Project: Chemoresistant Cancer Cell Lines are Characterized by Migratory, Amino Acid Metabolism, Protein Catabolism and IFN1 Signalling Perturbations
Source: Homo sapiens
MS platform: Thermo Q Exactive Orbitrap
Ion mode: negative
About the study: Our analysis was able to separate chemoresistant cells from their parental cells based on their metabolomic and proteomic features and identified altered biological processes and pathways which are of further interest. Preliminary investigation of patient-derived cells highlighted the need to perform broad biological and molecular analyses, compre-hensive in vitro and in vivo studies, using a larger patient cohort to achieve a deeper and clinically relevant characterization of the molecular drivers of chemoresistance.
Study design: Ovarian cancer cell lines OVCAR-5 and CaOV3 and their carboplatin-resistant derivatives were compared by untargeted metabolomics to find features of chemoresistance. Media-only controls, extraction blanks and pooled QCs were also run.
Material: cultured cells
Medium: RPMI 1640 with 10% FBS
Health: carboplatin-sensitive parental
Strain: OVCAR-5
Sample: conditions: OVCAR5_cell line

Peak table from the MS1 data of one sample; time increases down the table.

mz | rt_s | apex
492.870 | 1633 | 4.5e5
495.322 | 1634 | 2.7e5
138.983 | 1634 | 2.5e5
298.796 | 1635 | 4.7e5
197.001 | 1635 | 2.5e5
775.472 | 1637 | 1.4e6
137.024 | 1637 | 6.5e5
550.308 | 1637 | 5.3e5
236.126 | 1637 | 2.8e5
120.972 | 1638 | 6.5e5
383.732 | 1638 | 2.0e6
385.730 | 1638 | 1.4e6
381.734 | 1638 | 1.1e6
167.058 | 1638 | 7.1e5
472.664 | 1638 | 6.6e5
476.661 | 1638 | 3.0e5
323.137 | 1638 | 2.9e5
288.156 | 1639 | 1.4e6
182.009 | 1639 | 1.1e6
221.154 | 1641 | 1.3e6
488.876 | 1641 | 3.3e5
235.170 | 1642 | 1.9e6
292.191 | 1642 | 1.1e6
269.212 | 1642 | 8.3e5
129.055 | 1642 | 4.6e5
618.389 | 1642 | 3.8e5
662.416 | 1642 | 3.3e5
230.175 | 1642 | 3.0e5
258.207 | 1642 | 2.4e5
381.203 | 1643 | 2.5e6
145.123 | 1643 | 3.9e5
171.102 | 1643 | 3.2e5
286.238 | 1644 | 1.2e6
148.952 | 1644 | 2.3e5
237.124 | 1645 | 1.5e6
189.131 | 1645 | 1.1e6
138.019 | 1645 | 3.9e5
185.105 | 1645 | 3.5e5
745.514 | 1645 | 2.4e5
160.076 | 1646 | 6.1e5
382.206 | 1646 | 5.9e5
310.177 | 1646 | 4.9e5
212.075 | 1646 | 4.6e5
387.728 | 1646 | 4.6e5
371.218 | 1646 | 3.1e5
267.143 | 1646 | 2.7e5
325.184 | 1646 | 2.6e5
213.160 | 1646 | 2.6e5
367.996 | 1646 | 2.4e5
677.449 | 1646 | 2.4e5
286.177 | 1647 | 1.2e6
235.121 | 1647 | 1.1e6
261.137 | 1647 | 6.9e5
243.196 | 1647 | 4.3e5
135.945 | 1647 | 4.1e5
220.134 | 1647 | 3.7e5
91.022 | 1647 | 3.6e5
561.598 | 1647 | 3.0e5
233.154 | 1647 | 2.7e5
563.595 | 1647 | 2.4e5
179.071 | 1647 | 2.4e5
250.145 | 1648 | 6.3e5
474.662 | 1648 | 6.0e5
279.232 | 1648 | 5.9e5
144.048 | 1648 | 4.4e5
295.264 | 1648 | 4.0e5
270.252 | 1648 | 4.0e5
470.666 | 1648 | 3.8e5
236.173 | 1648 | 3.5e5
329.288 | 1648 | 3.4e5
271.166 | 1648 | 2.7e5
213.186 | 1649 | 2.1e6
221.862 | 1649 | 1.1e6
151.040 | 1649 | 1.0e6
242.220 | 1649 | 9.3e5
490.874 | 1649 | 5.5e5
337.205 | 1649 | 3.7e5
888.582 | 1649 | 3.5e5
251.165 | 1649 | 2.9e5
191.110 | 1649 | 2.8e5
205.159 | 1649 | 2.7e5
257.212 | 1649 | 2.5e5
258.170 | 1649 | 2.4e5
297.243 | 1649 | 1.0e6
271.228 | 1649 | 7.4e5
267.232 | 1649 | 5.7e5
225.137 | 1649 | 3.9e5
133.066 | 1649 | 3.8e5
223.860 | 1649 | 3.1e5
269.248 | 1650 | 2.0e6
397.225 | 1650 | 1.3e6
281.248 | 1650 | 1.0e6
311.168 | 1650 | 6.8e5
299.259 | 1650 | 5.3e5
485.278 | 1650 | 4.2e5
513.249 | 1650 | 3.4e5
453.334 | 1651 | 2.0e6
512.344 | 1651 | 1.5e6
219.863 | 1651 | 1.1e6
761.512 | 1651 | 9.7e5
513.830 | 1651 | 4.8e5
806.536 | 1651 | 3.3e5
647.396 | 1651 | 3.2e5
425.257 | 1651 | 3.2e5
312.792 | 1651 | 2.9e5
311.259 | 1651 | 2.8e5
353.199 | 1652 | 2.2e6
287.161 | 1652 | 7.0e5
738.512 | 1652 | 6.3e5
965.662 | 1652 | 5.2e5
239.067 | 1652 | 3.5e5
390.699 | 1652 | 3.1e5
218.828 | 1652 | 2.6e5
285.243 | 1652 | 2.5e5
401.724 | 1652 | 2.4e5
238.127 | 1652 | 2.4e5
207.012 | 1652 | 2.3e5
717.483 | 1653 | 1.9e6
310.794 | 1653 | 6.3e5
253.217 | 1653 | 5.5e5
297.152 | 1653 | 3.6e5
451.393 | 1653 | 2.7e5
713.472 | 1653 | 2.6e5
441.252 | 1654 | 7.3e5
805.535 | 1654 | 6.1e5
283.228 | 1654 | 3.9e5
239.201 | 1654 | 3.9e5
482.328 | 1654 | 3.5e5
238.108 | 1655 | 4.1e5
463.663 | 1655 | 2.3e5
451.263 | 1656 | 2.7e5
591.343 | 1656 | 2.6e5
232.043 | 1658 | 4.9e5
285.799 | 1659 | 1.4e6
283.801 | 1659 | 1.1e6
394.695 | 1659 | 4.7e5
376.729 | 1659 | 3.9e5
308.796 | 1659 | 3.8e5
214.189 | 1659 | 3.7e5
529.305 | 1659 | 2.5e5
399.727 | 1659 | 2.3e5
287.797 | 1659 | 6.7e5
374.731 | 1659 | 5.5e5
849.561 | 1659 | 4.4e5
762.511 | 1659 | 3.4e5
372.733 | 1659 | 3.2e5
454.336 | 1659 | 2.7e5
307.761 | 1659 | 2.6e5
465.662 | 1659 | 2.3e5
535.310 | 1660 | 3.6e5
563.559 | 1661 | 2.8e5
401.663 | 1662 | 4.7e5
169.098 | 1662 | 2.7e5
138.860 | 1662 | 2.7e5
89.024 | 1663 | 1.9e6
136.863 | 1663 | 1.7e6
587.200 | 1663 | 6.6e5
585.203 | 1663 | 5.4e5
403.661 | 1663 | 4.8e5
106.041 | 1663 | 3.1e5
473.310 | 1664 | 3.6e5
232.763 | 1667 | 2.8e6
234.761 | 1667 | 2.1e6
96.935 | 1667 | 1.2e6
236.759 | 1668 | 7.9e5
549.270 | 1668 | 2.8e5
98.934 | 1669 | 1.0e6
96.935 | 1670 | 2.4e6
89.024 | 1670 | 1.8e6
230.766 | 1670 | 1.6e6
476.626 | 1670 | 4.9e5
214.798 | 1674 | 1.4e6
212.800 | 1674 | 8.3e5
216.795 | 1674 | 8.3e5
312.731 | 1675 | 2.1e6
314.728 | 1675 | 1.7e6
316.726 | 1675 | 5.7e5
472.630 | 1678 | 8.4e5
470.631 | 1678 | 3.3e5
474.627 | 1679 | 9.0e5
388.728 | 1679 | 2.7e5
389.691 | 1681 | 3.7e5
392.724 | 1681 | 2.7e5
310.733 | 1682 | 9.6e5
381.699 | 1683 | 2.4e6
390.726 | 1685 | 4.1e5
292.010 | 1686 | 2.5e5
365.731 | 1693 | 4.7e5
205.794 | 1693 | 2.7e5
367.729 | 1693 | 3.4e5
205.858 | 1693 | 2.6e5
89.024 | 1694 | 1.6e6
104.952 | 1696 | 2.4e5
93.034 | 1700 | 2.4e5
363.733 | 1702 | 2.6e5
190.004 | 1702 | 2.3e5
95.951 | 1703 | 2.7e5
203.850 | 1713 | 3.2e5
203.866 | 1713 | 2.6e5
139.917 | 1714 | 3.2e5
369.944 | 1714 | 2.3e5
205.869 | 1714 | 3.0e5
203.870 | 1714 | 2.7e5
185.900 | 1714 | 2.5e5
169.873 | 1717 | 4.5e5
338.730 | 1722 | 8.0e5
287.762 | 1722 | 4.6e5
400.652 | 1723 | 6.7e5
187.884 | 1723 | 3.7e5
203.850 | 1723 | 3.6e5
95.951 | 1723 | 3.1e5
187.889 | 1723 | 2.7e5
170.863 | 1723 | 2.5e5
121.931 | 1724 | 7.6e5
544.504 | 1725 | 3.2e5
187.852 | 1725 | 2.9e5
213.863 | 1725 | 2.3e5
205.864 | 1725 | 4.5e5
372.698 | 1725 | 2.4e5
203.866 | 1726 | 3.9e5
404.648 | 1727 | 3.3e5
322.718 | 1728 | 3.2e5
260.796 | 1730 | 1.0e6
210.863 | 1731 | 1.6e6
187.838 | 1731 | 4.1e5
203.802 | 1731 | 3.7e5
185.901 | 1731 | 2.5e5
187.900 | 1731 | 2.3e5
546.502 | 1732 | 2.9e5
212.861 | 1733 | 1.4e6
205.795 | 1733 | 3.1e5
203.798 | 1733 | 3.0e5
185.837 | 1733 | 2.9e5
232.825 | 1733 | 2.6e5
123.929 | 1734 | 3.7e5
121.950 | 1736 | 2.5e5
402.650 | 1736 | 6.1e5
171.871 | 1736 | 3.9e5
89.024 | 1738 | 1.5e6
185.851 | 1738 | 3.7e5
248.819 | 1739 | 7.8e5
374.697 | 1739 | 4.5e5
258.798 | 1740 | 2.2e6
256.800 | 1740 | 1.7e6
180.864 | 1740 | 1.2e6
234.849 | 1740 | 8.6e5
285.764 | 1740 | 6.8e5
320.720 | 1740 | 5.2e5
283.766 | 1740 | 4.6e5
336.732 | 1740 | 4.4e5
187.849 | 1740 | 3.5e5
265.800 | 1740 | 2.5e5
340.729 | 1742 | 5.9e5
168.865 | 1742 | 3.1e5
185.885 | 1743 | 3.6e5
267.798 | 1743 | 2.8e5
203.808 | 1743 | 2.5e5
203.819 | 1744 | 4.0e5
214.859 | 1746 | 4.8e5
203.860 | 1746 | 3.4e5
187.889 | 1746 | 2.8e5
203.850 | 1746 | 4.2e5
187.852 | 1748 | 2.6e5
205.794 | 1749 | 2.9e5
187.894 | 1749 | 2.6e5
398.654 | 1750 | 3.9e5
89.024 | 1751 | 1.5e6
250.817 | 1751 | 9.9e5
205.848 | 1751 | 5.7e5
143.919 | 1753 | 1.1e6
203.802 | 1753 | 3.2e5
321.783 | 1754 | 6.0e5
187.880 | 1754 | 2.9e5
378.692 | 1754 | 2.5e5
205.799 | 1756 | 3.7e5
203.819 | 1759 | 4.2e5
228.829 | 1760 | 4.9e5
205.816 | 1760 | 4.8e5
292.733 | 1761 | 2.4e5
319.785 | 1762 | 4.9e5
275.838 | 1765 | 6.4e5
376.695 | 1765 | 4.5e5
89.024 | 1766 | 1.5e6
277.836 | 1766 | 5.5e5
205.865 | 1768 | 5.5e5
139.917 | 1768 | 5.4e5
203.867 | 1768 | 4.3e5
205.794 | 1768 | 3.8e5
203.797 | 1768 | 3.0e5
185.896 | 1768 | 2.7e5
141.915 | 1768 | 2.6e5
187.895 | 1768 | 2.5e5
323.782 | 1770 | 2.8e5
203.808 | 1770 | 2.5e5
205.858 | 1775 | 3.9e5
203.860 | 1775 | 3.2e5
185.839 | 1775 | 2.8e5
294.709 | 1775 | 2.7e5
186.905 | 1778 | 1.1e6
228.839 | 1778 | 2.6e5
89.024 | 1778 | 1.5e6
203.871 | 1779 | 3.3e5
187.884 | 1780 | 2.9e5
205.864 | 1782 | 2.9e5
203.866 | 1784 | 2.5e5
203.808 | 1786 | 2.7e5
188.903 | 1787 | 4.5e5
205.806 | 1787 | 3.4e5
226.840 | 1789 | 2.8e5
339.749 | 1789 | 2.6e5
390.665 | 1790 | 3.2e5
205.868 | 1791 | 6.2e5
203.870 | 1791 | 4.4e5
252.815 | 1794 | 4.3e5
205.848 | 1799 | 4.4e5
187.884 | 1803 | 2.3e5
205.864 | 1807 | 4.4e5
203.867 | 1807 | 3.7e5
294.819 | 1807 | 2.3e5
205.795 | 1808 | 3.6e5
292.733 | 1808 | 3.1e5
317.771 | 1808 | 2.6e5
203.797 | 1809 | 3.1e5
294.799 | 1812 | 3.7e5
187.839 | 1812 | 2.3e5
203.869 | 1815 | 5.1e5
205.867 | 1815 | 4.8e5
205.801 | 1815 | 2.7e5
185.885 | 1815 | 2.5e5
203.795 | 1816 | 2.4e5
89.024 | 1819 | 1.6e6
406.702 | 1819 | 2.3e5
205.797 | 1822 | 3.8e5
205.848 | 1824 | 5.0e5
203.860 | 1829 | 2.9e5
203.869 | 1830 | 3.9e5
89.024 | 1831 | 1.6e6
205.865 | 1831 | 4.0e5
205.800 | 1832 | 3.0e5
205.806 | 1835 | 3.2e5
294.799 | 1836 | 3.7e5
203.808 | 1836 | 2.8e5
205.799 | 1840 | 3.4e5
294.799 | 1842 | 3.8e5
294.709 | 1843 | 2.3e5
296.797 | 1844 | 2.7e5
94.980 | 1854 | 4.8e5
205.800 | 1861 | 3.6e5
203.803 | 1861 | 3.2e5
294.710 | 1861 | 2.8e5
205.858 | 1861 | 2.3e5
296.797 | 1863 | 2.6e5
203.869 | 1865 | 4.8e5
89.024 | 1866 | 1.7e6
205.867 | 1867 | 5.3e5
205.805 | 1869 | 3.0e5
203.808 | 1869 | 2.4e5
89.024 | 1876 | 1.5e6
205.798 | 1880 | 2.8e5
294.800 | 1881 | 3.8e5
203.798 | 1881 | 2.6e5
89.024 | 1882 | 1.4e6
205.858 | 1883 | 3.1e5
203.859 | 1883 | 2.3e5
205.865 | 1884 | 2.9e5
203.802 | 1891 | 2.3e5
488.598 | 1892 | 2.3e5
203.799 | 1893 | 2.8e5
205.866 | 1897 | 5.9e5
203.869 | 1898 | 4.9e5
89.024 | 1902 | 1.5e6
294.179 | 1902 | 2.5e5
205.795 | 1907 | 3.0e5
203.798 | 1907 | 2.6e5
294.700 | 1907 | 2.3e5
294.819 | 1908 | 2.6e5
